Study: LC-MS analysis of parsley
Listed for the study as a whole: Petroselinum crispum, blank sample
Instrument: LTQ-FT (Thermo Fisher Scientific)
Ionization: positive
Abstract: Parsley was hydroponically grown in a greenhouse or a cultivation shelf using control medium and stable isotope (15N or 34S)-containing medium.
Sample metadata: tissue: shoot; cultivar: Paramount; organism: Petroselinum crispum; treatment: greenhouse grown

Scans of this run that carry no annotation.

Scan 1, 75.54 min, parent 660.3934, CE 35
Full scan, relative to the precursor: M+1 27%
642.4278, 2.3
619.1668, 2.6
607.2844, 100.0
589.2264, 2.5
516.8054, 2.6
463.3505, 89.5
445.4047, 23.6

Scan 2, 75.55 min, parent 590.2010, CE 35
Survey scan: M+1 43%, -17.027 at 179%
572.9773, 71.9
571.7095, 99.4
560.2194, 40.6
539.2002, 36.5
531.4681, 54.8
530.3583, 29.0
529.3461, 25.1
526.3840, 47.7
485.7071, 30.6
454.3381, 33.2
447.4531, 100.0
440.4366, 69.0
425.3456, 36.2
403.1507, 75.2
385.2506, 27.8
383.0939, 64.6
377.2065, 35.1
365.7458, 51.8
360.1603, 58.8
311.2209, 30.0
252.7652, 36.0
207.1616, 33.6

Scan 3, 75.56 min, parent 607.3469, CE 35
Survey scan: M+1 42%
589.3443, 30.8
571.3474, 14.6
553.3438, 5.4
543.5302, 3.0
533.2620, 5.4
529.1948, 4.7
475.2321, 55.8
474.5318, 5.8
473.7167, 4.4
464.2466, 100.0
463.3870, 18.6
395.2363, 25.7
377.1991, 6.6
359.1876, 3.7
339.1539, 15.4
321.1136, 5.0
303.2515, 5.8
287.1653, 6.1
285.2418, 4.8
271.1219, 88.1
269.1733, 7.9
267.2531, 7.3

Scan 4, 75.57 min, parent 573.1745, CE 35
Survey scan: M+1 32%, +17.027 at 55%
555.3317, 17.4
554.6978, 21.8
536.1230, 11.8
512.2634, 18.5
501.2458, 7.4
499.3890, 17.2
470.9656, 7.6
443.3242, 10.9
441.2421, 11.1
439.2394, 7.0
429.7636, 16.9
428.3406, 10.7
407.1268, 13.4
401.3137, 9.9
389.0645, 8.8
373.2857, 18.5
370.6948, 10.8
369.3771, 7.0
311.2493, 9.3
287.1058, 100.0
271.0982, 12.1
203.0444, 17.5

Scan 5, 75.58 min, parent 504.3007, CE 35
486.3211, 3.4
468.9781, 100.0
468.2222, 24.7
458.2060, 2.1
426.8697, 11.9
397.0295, 4.8
394.8441, 3.3
379.0080, 3.4
351.0381, 4.1
350.4013, 3.6
338.7908, 13.9
294.9615, 9.3
278.9458, 6.1
263.0459, 5.1
250.9599, 37.2
235.1092, 3.0
219.0636, 4.4
207.1382, 24.1
190.9344, 4.1

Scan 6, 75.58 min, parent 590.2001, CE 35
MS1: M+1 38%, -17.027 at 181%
573.4489, 19.4
572.3210, 100.0
571.1988, 43.4
544.6178, 23.5
543.6564, 14.4
537.1853, 18.3
532.4409, 29.4
529.5245, 43.8
514.2032, 17.7
512.6779, 17.3
501.3754, 33.2
474.3462, 36.7
466.3248, 20.2
450.1008, 14.2
447.2532, 83.6
440.3496, 21.4
420.7169, 17.6
406.3102, 24.2
398.9752, 17.5
356.1151, 14.1
330.3595, 16.3
269.1264, 14.4

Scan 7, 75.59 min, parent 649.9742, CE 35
632.4781, 12.0
631.3466, 68.9
617.1872, 10.7
615.1243, 22.9
591.4343, 27.7
575.2149, 26.5
562.5601, 16.0
547.3282, 11.9
538.1287, 12.0
536.9246, 16.2
509.2261, 15.5
476.2961, 22.5
475.2440, 34.5
461.2978, 14.1
421.1042, 15.4
407.1259, 12.9
397.1197, 9.8
368.3502, 13.6
321.1213, 9.7
291.2540, 9.8
272.0226, 14.0
271.0779, 100.0

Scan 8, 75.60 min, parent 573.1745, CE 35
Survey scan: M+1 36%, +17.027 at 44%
555.2849, 31.6
554.3765, 17.5
498.5878, 6.9
489.3329, 7.8
450.0928, 8.4
443.2938, 9.4
438.3627, 8.5
429.8430, 7.3
425.3730, 5.8
393.3561, 7.9
389.2808, 6.9
383.1495, 6.2
380.0785, 9.5
373.2283, 8.4
371.3254, 14.0
357.2986, 10.1
325.0503, 6.1
301.3231, 7.4
287.1708, 100.0
281.2391, 7.2
203.0323, 28.5
181.0825, 6.1

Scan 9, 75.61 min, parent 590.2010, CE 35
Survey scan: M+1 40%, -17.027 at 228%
572.2554, 50.0
571.4369, 50.5
555.2704, 29.6
544.3560, 16.1
543.3514, 14.1
532.3275, 13.8
531.4896, 14.8
529.5639, 11.7
473.2037, 12.7
461.3386, 13.4
460.3623, 18.5
459.3621, 21.3
454.2910, 12.7
452.5030, 37.0
449.5325, 24.5
446.8135, 100.0
444.3477, 15.0
443.2579, 19.5
378.3812, 14.8
375.0672, 27.6
371.3147, 15.6
239.0214, 30.4

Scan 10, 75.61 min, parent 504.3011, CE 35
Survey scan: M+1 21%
486.3879, 2.1
468.8473, 100.0
467.9518, 6.4
427.2152, 3.7
396.9509, 5.3
394.9902, 3.7
351.0478, 6.1
338.8464, 10.1
306.9625, 2.3
294.9822, 8.4
279.1104, 6.2
262.8971, 5.6
251.1055, 32.0
235.0615, 2.2
219.0836, 3.6
207.0556, 16.9
191.0033, 3.4
147.0406, 2.0

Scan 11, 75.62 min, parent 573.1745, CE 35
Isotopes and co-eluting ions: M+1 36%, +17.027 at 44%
556.1814, 26.6
555.4035, 23.3
516.2175, 34.7
499.1362, 35.2
490.3411, 30.2
485.3033, 24.5
457.2263, 22.4
444.0354, 20.1
431.2307, 37.6
430.2429, 34.3
425.1547, 21.2
413.7061, 29.1
408.8119, 20.0
400.3209, 25.1
393.0547, 19.7
372.2335, 33.3
327.1393, 20.7
295.2482, 19.4
288.1425, 76.2
287.1588, 100.0
239.2140, 40.2
174.9636, 23.0

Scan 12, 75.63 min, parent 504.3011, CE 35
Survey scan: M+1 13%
468.8971, 100.0
468.0936, 22.0
427.0320, 8.6
426.4060, 3.6
397.2003, 4.9
394.8469, 3.8
350.8595, 7.6
338.7844, 11.6
307.0392, 2.0
294.9008, 8.9
279.0118, 7.6
263.0805, 6.1
251.0895, 34.5
235.0439, 2.4
218.9740, 5.8
206.9931, 18.8
191.0209, 5.5
163.0060, 2.9
147.0902, 2.3

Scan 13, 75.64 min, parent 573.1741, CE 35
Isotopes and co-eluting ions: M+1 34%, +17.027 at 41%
557.2222, 8.2
556.1423, 26.8
555.1953, 8.9
537.7114, 9.2
527.5234, 7.9
513.5051, 5.3
499.3616, 5.2
490.1056, 15.4
485.3227, 5.3
453.5402, 6.1
441.5392, 17.0
430.6635, 9.9
411.2036, 6.4
385.1603, 9.5
373.3177, 6.2
371.2450, 5.2
325.2737, 9.7
310.9676, 10.9
288.1794, 43.6
287.0845, 100.0
271.2118, 7.4
203.0913, 34.8

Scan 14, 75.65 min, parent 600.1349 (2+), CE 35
515.3604, 2.9
457.0353, 100.0

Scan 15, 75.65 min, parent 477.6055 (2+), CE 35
668.9689, 53.7
462.6927, 16.0
460.1612, 23.2
459.1529, 100.0
446.2490, 17.3
432.3534, 16.7
419.3142, 22.7
417.3487, 18.9
403.2600, 17.8
391.1671, 10.6
381.6898, 10.7
357.1453, 22.4
336.3972, 15.8
335.0888, 39.0
334.1973, 17.1
309.2112, 9.7
287.1317, 13.1
286.0529, 26.0
273.3057, 49.3
272.2837, 18.2
271.1091, 19.6
202.3594, 9.9

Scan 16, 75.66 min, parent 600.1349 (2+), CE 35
457.2822, 100.0

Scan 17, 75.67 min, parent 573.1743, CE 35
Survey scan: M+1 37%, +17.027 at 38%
556.2607, 29.9
555.5366, 18.7
538.6839, 6.6
514.7702, 7.5
499.4067, 7.9
441.3849, 10.3
430.7825, 7.1
391.7642, 7.5
381.4683, 6.5
372.6761, 8.3
371.4049, 23.1
369.2131, 7.0
311.2715, 19.7
288.1395, 72.2
287.2223, 100.0
269.1899, 11.3
253.1966, 7.3
241.2062, 6.5
215.0752, 9.6
204.1104, 8.2
203.0038, 14.9
177.1074, 9.3

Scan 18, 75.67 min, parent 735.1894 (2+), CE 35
592.0970, 100.0

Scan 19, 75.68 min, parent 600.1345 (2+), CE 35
515.4049, 2.9
457.0187, 100.0

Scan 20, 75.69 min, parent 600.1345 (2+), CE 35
457.2854, 100.0
456.6625, 7.6

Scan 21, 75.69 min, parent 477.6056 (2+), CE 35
668.8506, 100.0
460.3205, 22.2
459.2091, 92.0
436.4028, 19.0
433.2750, 20.5
431.2631, 13.0
426.2225, 16.8
419.3819, 40.8
416.1206, 19.9
403.2233, 28.0
390.4435, 24.2
376.0902, 21.3
375.2355, 29.1
359.2923, 13.1
336.3256, 12.2
334.3455, 34.6
326.2750, 21.9
287.1748, 16.6
286.0984, 25.3
273.1069, 32.0
272.0618, 41.3
271.0751, 33.0

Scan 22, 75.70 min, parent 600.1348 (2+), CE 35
515.3533, 2.8
457.0338, 100.0

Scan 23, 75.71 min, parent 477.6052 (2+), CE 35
670.1614, 21.0
669.0238, 96.6
460.2617, 26.3
459.2301, 100.0
418.6884, 19.7
415.5470, 24.5
403.3282, 26.3
389.4346, 26.7
383.1496, 14.5
357.2519, 14.0
345.2982, 33.4
336.4349, 14.9
335.1293, 49.4
334.2288, 18.8
329.1105, 14.6
286.2506, 16.2
285.0247, 16.5
273.0324, 36.7
271.9742, 26.1
270.9969, 22.6
269.2018, 20.6
208.8625, 15.8

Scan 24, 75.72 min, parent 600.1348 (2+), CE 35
457.2278, 100.0

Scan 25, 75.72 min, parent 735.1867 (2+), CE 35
592.0763, 100.0

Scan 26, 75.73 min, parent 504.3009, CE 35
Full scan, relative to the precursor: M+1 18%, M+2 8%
469.9011, 100.0
469.2513, 16.1
427.6866, 10.2
397.9691, 4.5
395.9981, 2.5
351.8956, 6.7
351.0095, 2.5
339.8469, 8.1
338.7409, 3.2
301.1078, 10.3
295.9971, 4.8
295.2488, 4.9
280.0073, 4.7
278.9624, 4.3
264.1138, 5.7
252.1236, 16.1
251.0000, 16.1
220.0757, 3.7
208.1342, 11.0
207.0389, 9.0
190.9200, 3.4
147.0616, 4.2

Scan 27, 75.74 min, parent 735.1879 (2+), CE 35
592.0748, 100.0
449.1530, 2.0

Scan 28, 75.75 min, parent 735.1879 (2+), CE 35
592.0396, 100.0

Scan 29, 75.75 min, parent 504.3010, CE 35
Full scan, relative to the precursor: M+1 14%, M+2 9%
470.0895, 100.0
469.4636, 40.7
468.4957, 6.9
427.8460, 12.9
426.8803, 3.2
395.8665, 3.2
352.0681, 4.2
351.2384, 3.2
339.8651, 11.1
338.7950, 5.4
301.1161, 7.7
296.1008, 5.5
295.0908, 3.7
279.9828, 4.3
278.8927, 6.3
264.0743, 8.0
262.9766, 3.7
252.1149, 22.9
251.0410, 16.0
208.0936, 13.9
206.9832, 11.1
190.9408, 4.1

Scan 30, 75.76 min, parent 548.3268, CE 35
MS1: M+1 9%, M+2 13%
523.1440, 16.7
512.8818, 100.0
512.0782, 16.7
470.9606, 7.9
404.8976, 38.7
394.8604, 9.4
382.8680, 5.7
368.8461, 6.6
351.0458, 12.7
338.8760, 5.9
322.9915, 44.2
306.8281, 7.9
295.0426, 16.1
287.0425, 16.7
278.9632, 19.5
263.0676, 15.2
251.0842, 38.5
234.9082, 26.3
219.0599, 14.5
207.0432, 25.3
190.9744, 12.1
163.0869, 5.1
